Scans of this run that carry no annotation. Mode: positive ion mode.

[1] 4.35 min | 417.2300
large: 417.224
medium: 86.097
small: 161.131,247.852,158.828

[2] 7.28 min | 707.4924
large: 707.492
medium: 184.074
small: 226.998,434.282,58.016

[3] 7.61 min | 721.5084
large: 721.508
medium: 184.074
small: 573.029,180.933

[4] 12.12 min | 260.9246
large: 237.909
medium: 226.894,208.883,84.960,255.919,236.878,254.888,219.898
small: 255.882,197.891

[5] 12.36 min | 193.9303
large: 188.925,135.044,193.930
medium: 170.914,58.066
small: 170.973,141.971,142.978

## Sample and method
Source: Mus musculus
Mass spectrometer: Q Exactive
Method: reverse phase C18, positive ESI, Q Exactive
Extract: methanol-water (1:1)
Material: duodenum
Study: ABX 3D Mouse Plates 1-16
